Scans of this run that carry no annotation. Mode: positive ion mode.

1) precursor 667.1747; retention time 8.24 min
(665.5220,25);
(429.0881,27);
(360.0276,30);
(359.0287,100);
(355.0706,33);
(343.0154,22);
(342.0203,23);
(341.0179,62);
(285.0132,27);
(239.0947,33);
(225.0450,28);
(221.0844,15);
(149.0446,24);
(73.0463,15)

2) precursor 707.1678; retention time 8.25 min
(707.1671,100);
(431.0879,3);
(361.0246,2);
(357.0683,6);
(356.0699,5);
(355.0732,4);
(343.0234,2);
(301.0615,2);
(299.0612,3);
(287.0043,2);
(286.0101,2);
(281.0530,2);
(225.0645,2);
(223.0643,3)

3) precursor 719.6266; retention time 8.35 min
(719.6295,100);
(601.4265,10);
(557.5348,17);
(556.5295,25);
(539.5220,29);
(538.5217,68);
(520.5099,12);
(417.3197,25);
(321.2382,33);
(318.2998,11);
(306.2773,29);
(300.2866,27);
(282.2788,40);
(142.9396,14)

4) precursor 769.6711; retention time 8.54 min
(769.6719,100);
(488.2809,24);
(357.2795,9);
(267.0940,7);
(229.0022,7);
(214.9852,6);
(213.0070,13);
(210.9908,9);
(198.9918,7);
(197.0103,15);
(194.9962,20);
(180.9803,12);
(179.0013,26);
(164.9850,10)

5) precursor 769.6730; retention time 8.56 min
(769.6725,100);
(488.2785,14);
(435.2757,7);
(357.2809,20);
(229.0028,20);
(214.9839,12);
(213.0060,23);
(198.9942,8);
(197.0115,17);
(194.9964,19);
(180.9983,7);
(180.9825,8);
(178.9998,13);
(148.0037,13)

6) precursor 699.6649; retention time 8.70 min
(683.5637,5);
(682.5582,10);
(521.5115,7);
(520.5073,18);
(502.4997,6);
(400.4010,5);
(399.3992,6);
(283.2667,6);
(282.2784,13);
(265.2704,15);
(264.2684,100);
(252.2676,7);
(247.2427,4);
(149.1325,5)

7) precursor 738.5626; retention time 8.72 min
(738.5604,100);
(736.5507,20);
(735.5182,11);
(415.0360,21);
(359.0276,22);
(355.0697,13);
(341.0147,16);
(313.2733,24);
(300.0598,15);
(299.0631,23);
(281.0494,59);
(239.0969,14);
(225.0417,13);
(149.0445,24)

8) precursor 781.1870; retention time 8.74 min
(781.1868,100);
(430.0888,3);
(429.0885,3);
(373.0980,3);
(371.1009,3);
(361.0248,3);
(359.0276,3);
(358.0656,3);
(357.0671,9);
(356.0707,5);
(355.0688,9);
(299.0620,5);
(285.0110,2);
(223.0633,4)

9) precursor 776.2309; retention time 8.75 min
(429.0890,24);
(372.1012,9);
(371.1008,32);
(359.0286,23);
(357.0676,14);
(356.0700,28);
(355.0691,100);
(341.0168,16);
(299.0608,30);
(285.0090,23);
(281.0504,21);
(266.9971,11);
(225.0433,13);
(223.0639,28)

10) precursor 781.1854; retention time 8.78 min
(781.1869,100);
(430.0872,4);
(429.0914,6);
(371.0945,4);
(360.0272,3);
(357.0698,10);
(356.0710,7);
(355.0681,15);
(343.0204,4);
(301.0606,6);
(299.0690,8);
(282.0532,5);
(281.0500,5);
(223.0627,8)

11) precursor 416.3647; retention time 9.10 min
(416.3651,34);
(205.1217,3);
(192.1091,3);
(191.1070,22);
(177.0913,7);
(164.0828,4);
(152.0803,16);
(151.0753,100);
(150.0673,21);
(123.0801,3);
(122.0729,2)

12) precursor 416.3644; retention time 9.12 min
(416.3645,26);
(205.1225,3);
(192.1088,3);
(191.1067,23);
(177.0909,6);
(164.0830,3);
(152.0804,15);
(151.0752,100);
(150.0676,20);
(123.0798,5);
(122.0725,2)

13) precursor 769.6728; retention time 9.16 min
(769.6708,100);
(767.6028,6);
(766.5746,11);
(435.2731,8);
(281.1076,7);
(267.0943,9);
(249.0777,6);
(229.0017,20);
(213.0057,20);
(210.9901,13);
(197.0094,13);
(194.9968,29);
(179.0005,25);
(164.9846,9)

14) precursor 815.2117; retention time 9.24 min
(415.0352,19);
(359.0289,10);
(357.0677,15);
(356.0707,27);
(355.0703,100);
(341.0173,14);
(299.0630,44);
(285.0084,18);
(281.0507,37);
(239.0939,29);
(225.0426,21);
(221.0844,24);
(149.0465,17);
(147.0649,10)

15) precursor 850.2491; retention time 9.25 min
(445.1196,15);
(429.0910,27);
(415.0385,12);
(371.0994,33);
(359.0270,37);
(357.0616,10);
(356.0712,33);
(355.0714,100);
(341.0168,16);
(300.0601,14);
(299.0643,26);
(297.0836,12);
(285.0111,14);
(223.0614,25)

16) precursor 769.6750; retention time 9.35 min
(769.6718,100);
(572.5339,8);
(449.2945,11);
(262.2525,28);
(229.0027,21);
(213.0075,17);
(210.9931,12);
(197.0093,14);
(196.9744,9);
(194.9964,25);
(180.9786,19);
(179.0006,46);
(167.0712,11);
(164.9855,17)

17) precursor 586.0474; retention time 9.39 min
(586.0499,49);
(566.5057,6);
(559.0151,15);
(558.0157,100);
(524.5099,9);
(506.4994,7);
(475.9941,11);
(455.9845,10);
(454.3699,9);
(452.3607,7);
(413.9742,8);
(393.9743,6);
(331.9500,5);
(264.2711,6)

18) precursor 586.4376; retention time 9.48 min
(586.4395,18);
(559.0244,5);
(558.0162,39);
(531.3768,14);
(530.3735,44);
(475.9955,5);
(475.3146,34);
(474.3122,100);
(427.2507,10);
(419.2511,9);
(418.2515,57);
(363.1905,5);
(362.1868,18);
(306.1238,5)

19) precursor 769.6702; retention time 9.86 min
(769.6723,100);
(436.2759,9);
(435.2791,7);
(228.9988,13);
(214.9858,11);
(213.0062,11);
(197.0114,14);
(196.9735,9);
(194.9958,21);
(180.9825,12);
(179.0004,31);
(167.0690,12);
(164.9854,15);
(123.1193,7)

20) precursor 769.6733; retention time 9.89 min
(769.6697,100);
(449.2906,5);
(435.2738,6);
(281.1042,6);
(229.0014,17);
(214.9857,6);
(213.0063,22);
(210.9914,9);
(197.0119,17);
(194.9963,29);
(180.9823,8);
(179.0011,41);
(167.0699,7);
(164.9852,6)

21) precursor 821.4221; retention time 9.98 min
(680.5265,6);
(679.5215,8);
(656.5110,2);
(655.5159,13);
(654.5140,42);
(653.5094,100);
(533.3790,3);
(190.8991,5);
(162.9068,7)
